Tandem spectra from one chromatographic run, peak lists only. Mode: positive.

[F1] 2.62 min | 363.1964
86.096 <1000>, 111.079 <53>, 112.084 <56>, 130.062 <138>, 132.103 <281>, 151.110 <55>, 159.091 <280>, 160.095 <113>, 184.094 <47>, 195.096 <69>, 223.002 <48>, 239.116 <72>, 252.147 <48>, 320.995 <70>, 328.678 <52>, 334.201 <54>, 353.199 <48>, 361.238 <67>

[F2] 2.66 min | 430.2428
112.986 <39>, 115.038 <63>, 116.985 <37>, 123.113 <76>, 158.928 <45>, 159.067 <155>, 163.034 <51>, 178.055 <42>, 189.097 <40>, 216.123 <568>, 217.128 <71>, 333.064 <47>, 368.977 <40>, 388.018 <42>, 391.995 <44>, 408.662 <53>, 411.698 <61>, 430.245 <1000>

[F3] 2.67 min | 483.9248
86.096 <858>, 132.079 <213>, 132.101 <1000>, 133.138 <131>, 159.091 <685>, 210.777 <160>, 212.070 <138>, 227.093 <149>, 235.119 <135>, 253.121 <152>, 259.159 <152>, 323.698 <192>, 377.203 <135>, 378.198 <135>, 383.956 <152>, 429.225 <177>, 435.188 <152>, 466.191 <177>

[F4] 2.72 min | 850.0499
172.114 <73>, 228.916 <86>, 241.914 <72>, 243.937 <127>, 245.932 <92>, 250.910 <80>, 299.927 <108>, 319.106 <59>, 320.921 <62>, 492.880 <62>, 508.806 <67>, 543.954 <77>, 639.376 <67>, 675.999 <66>, 790.982 <62>, 808.000 <1000>, 808.990 <98>, 850.040 <111>

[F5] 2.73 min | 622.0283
245.933 <28>, 246.920 <24>, 248.921 <23>, 263.946 <34>, 267.945 <56>, 331.958 <22>, 336.953 <23>, 349.957 <22>, 393.960 <26>, 455.989 <21>, 475.994 <35>, 477.984 <40>, 497.995 <23>, 518.052 <20>, 540.008 <105>, 541.008 <26>, 558.011 <26>, 622.027 <1000>

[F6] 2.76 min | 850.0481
183.955 <68>, 212.918 <74>, 245.003 <85>, 245.932 <134>, 258.966 <64>, 319.934 <89>, 342.988 <69>, 350.166 <58>, 438.957 <69>, 488.163 <64>, 524.110 <66>, 562.075 <61>, 602.582 <58>, 675.975 <77>, 697.109 <61>, 808.001 <1000>, 809.015 <230>, 850.040 <180>

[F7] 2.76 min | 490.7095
84.083 <97>, 111.076 <105>, 120.084 <90>, 167.074 <90>, 177.059 <100>, 188.035 <125>, 202.048 <83>, 224.036 <105>, 321.119 <140>, 354.140 <85>, 367.107 <93>, 404.159 <88>, 409.017 <130>, 411.167 <107>, 421.142 <88>, 467.181 <110>, 482.140 <100>, 490.715 <1000>

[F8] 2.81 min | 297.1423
102.091 <88>, 123.044 <107>, 130.064 <236>, 132.089 <66>, 175.028 <134>, 194.078 <140>, 198.062 <93>, 216.059 <77>, 221.120 <77>, 233.027 <68>, 236.127 <170>, 253.056 <90>, 253.090 <77>, 257.255 <74>, 274.037 <137>, 279.188 <71>, 295.201 <134>, 297.143 <1000>

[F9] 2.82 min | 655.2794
89.063 <939>, 130.063 <816>, 142.895 <551>, 182.927 <653>, 187.073 <592>, 257.952 <918>, 300.154 <653>, 319.049 <1000>, 341.202 <571>, 342.213 <592>, 370.025 <653>, 395.899 <633>, 433.021 <816>, 438.120 <775>, 520.073 <653>, 527.151 <837>, 535.857 <796>, 547.118 <959>

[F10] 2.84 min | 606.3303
86.095 <195>, 139.098 <71>, 159.088 <185>, 159.121 <64>, 173.124 <85>, 225.173 <96>, 270.917 <70>, 379.251 <67>, 390.223 <73>, 441.695 <70>, 482.581 <67>, 484.739 <86>, 485.771 <69>, 503.175 <74>, 528.143 <66>, 539.998 <76>, 541.287 <95>, 606.329 <1000>

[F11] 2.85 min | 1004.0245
156.069 <77>, 319.027 <69>, 343.181 <71>, 367.711 <71>, 377.897 <71>, 391.171 <69>, 401.066 <99>, 446.269 <65>, 488.007 <110>, 528.494 <83>, 548.790 <69>, 632.910 <97>, 707.282 <81>, 728.467 <83>, 903.866 <69>, 943.995 <1000>, 944.993 <239>, 946.003 <85>

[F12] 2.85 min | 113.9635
90.948 <206>, 95.049 <142>, 101.039 <85>, 113.964 <1000>

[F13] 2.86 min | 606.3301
130.064 <235>, 156.078 <110>, 159.093 <205>, 160.091 <91>, 188.962 <105>, 245.183 <132>, 253.164 <107>, 270.197 <112>, 329.151 <87>, 329.934 <116>, 362.194 <164>, 399.168 <121>, 405.203 <173>, 459.026 <105>, 532.272 <279>, 539.520 <100>, 540.784 <315>, 606.332 <1000>

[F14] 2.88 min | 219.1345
95.999 <15>, 97.101 <333>, 98.096 <13>, 115.111 <40>, 125.003 <21>, 125.094 <15>, 139.005 <15>, 143.992 <14>, 153.040 <17>, 158.118 <1000>, 159.122 <137>, 160.124 <29>, 164.168 <12>, 197.014 <15>, 203.085 <11>, 203.109 <62>, 204.108 <14>, 219.135 <55>

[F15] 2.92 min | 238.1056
85.098 <216>, 86.005 <265>, 86.953 <353>, 93.071 <265>, 97.068 <373>, 97.099 <667>, 125.102 <490>, 131.068 <294>, 134.096 <1000>, 145.089 <255>, 158.097 <284>, 159.103 <206>, 192.085 <343>, 202.876 <275>, 219.063 <373>, 220.135 <235>, 225.101 <343>, 232.068 <363>

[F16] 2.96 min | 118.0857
108.039 <46>, 118.086 <1000>

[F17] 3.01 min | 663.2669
120.082 <1000>, 136.040 <165>, 139.051 <133>, 146.983 <108>, 171.042 <140>, 205.103 <111>, 244.093 <121>, 248.915 <102>, 253.122 <149>, 255.146 <140>, 309.117 <140>, 357.937 <105>, 385.017 <108>, 456.916 <111>, 532.214 <108>, 579.243 <133>, 629.230 <121>, 663.267 <127>

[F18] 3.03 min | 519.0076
158.992 <169>, 210.920 <160>, 248.830 <143>, 251.993 <186>, 265.195 <160>, 282.866 <169>, 327.777 <160>, 357.186 <131>, 359.181 <114>, 367.105 <173>, 382.898 <143>, 384.982 <135>, 425.022 <245>, 432.476 <190>, 433.156 <127>, 436.960 <122>, 498.493 <1000>, 507.503 <481>

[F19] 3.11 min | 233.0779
84.957 <37>, 101.963 <60>, 116.967 <46>, 124.036 <45>, 128.986 <51>, 134.980 <54>, 145.066 <66>, 150.936 <43>, 152.939 <35>, 155.108 <35>, 162.007 <37>, 169.952 <47>, 184.073 <55>, 188.971 <51>, 192.067 <43>, 203.059 <30>, 209.030 <41>, 233.079 <1000>

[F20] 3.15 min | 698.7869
120.079 <442>, 177.087 <1000>, 185.055 <71>, 230.079 <78>, 324.153 <385>, 480.174 <77>, 497.205 <148>, 498.200 <62>, 537.219 <73>, 602.235 <90>, 631.757 <69>, 640.259 <71>, 654.266 <172>, 654.762 <115>, 655.277 <124>, 681.767 <125>, 689.785 <91>, 690.774 <103>

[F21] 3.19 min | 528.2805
86.097 <1000>, 112.991 <183>, 132.102 <288>, 133.111 <212>, 245.184 <417>, 247.122 <194>, 288.137 <194>, 296.147 <209>, 334.171 <191>, 396.029 <205>, 396.708 <187>, 453.725 <684>, 454.175 <198>, 454.226 <324>, 463.231 <338>, 498.488 <252>, 509.365 <209>, 517.983 <183>

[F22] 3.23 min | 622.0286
120.080 <263>, 166.090 <150>, 212.914 <47>, 240.140 <27>, 250.911 <31>, 252.932 <29>, 269.931 <31>, 309.960 <30>, 313.149 <28>, 327.092 <34>, 329.961 <52>, 333.950 <33>, 370.178 <27>, 395.972 <33>, 475.995 <45>, 540.007 <65>, 558.022 <47>, 622.031 <1000>

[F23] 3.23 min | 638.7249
120.082 <416>, 182.040 <161>, 204.855 <154>, 219.006 <236>, 236.898 <157>, 240.132 <232>, 318.965 <217>, 324.916 <176>, 365.124 <176>, 372.077 <180>, 413.926 <169>, 430.950 <180>, 438.148 <221>, 489.065 <157>, 564.193 <172>, 622.721 <236>, 636.577 <150>, 638.723 <1000>

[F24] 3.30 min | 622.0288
182.969 <17>, 194.923 <18>, 204.973 <23>, 210.919 <15>, 220.242 <16>, 225.928 <25>, 245.936 <51>, 270.978 <17>, 272.953 <17>, 274.933 <33>, 309.953 <18>, 329.954 <28>, 371.971 <17>, 393.971 <19>, 415.976 <20>, 475.990 <42>, 540.004 <104>, 622.028 <1000>

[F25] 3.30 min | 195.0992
80.946 <105>, 81.029 <116>, 82.995 <142>, 93.069 <135>, 131.973 <86>, 132.977 <135>, 134.966 <82>, 135.043 <318>, 136.047 <292>, 136.956 <120>, 155.027 <180>, 163.126 <124>, 173.021 <94>, 188.927 <142>, 188.960 <176>, 192.063 <202>, 195.101 <1000>

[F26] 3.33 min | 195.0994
76.973 <597>, 101.941 <565>, 107.086 <597>, 121.022 <177>, 123.042 <1000>, 129.040 <807>, 131.088 <565>, 131.971 <839>, 133.089 <758>, 135.044 <565>, 148.105 <629>, 150.009 <629>, 152.947 <516>, 157.014 <419>, 165.986 <581>, 170.962 <355>

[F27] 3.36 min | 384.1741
89.063 <139>, 154.937 <190>, 161.012 <198>, 181.113 <132>, 221.107 <421>, 222.944 <161>, 224.112 <132>, 239.249 <157>, 247.123 <231>, 253.034 <150>, 253.086 <813>, 279.099 <172>, 296.197 <201>, 304.987 <143>, 342.181 <216>, 351.076 <139>, 378.060 <128>, 384.177 <1000>

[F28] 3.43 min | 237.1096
83.009 <87>, 83.973 <194>, 121.064 <139>, 123.042 <52>, 125.004 <44>, 128.963 <171>, 134.005 <131>, 134.940 <147>, 137.093 <119>, 139.029 <147>, 172.997 <91>, 174.134 <167>, 177.088 <266>, 188.042 <143>, 218.059 <87>, 219.104 <71>, 237.112 <1000>

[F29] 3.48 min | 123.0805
121.049 <124>, 123.080 <1000>

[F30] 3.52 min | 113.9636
88.023 <68>, 90.949 <39>, 113.964 <1000>

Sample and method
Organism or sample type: Homo sapiens
MS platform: maXis 4G
Preparation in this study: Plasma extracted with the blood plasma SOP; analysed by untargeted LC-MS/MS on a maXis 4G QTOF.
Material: blood plasma
Clinical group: liver cirrhosis
Study: Nobel twin study blood plasma
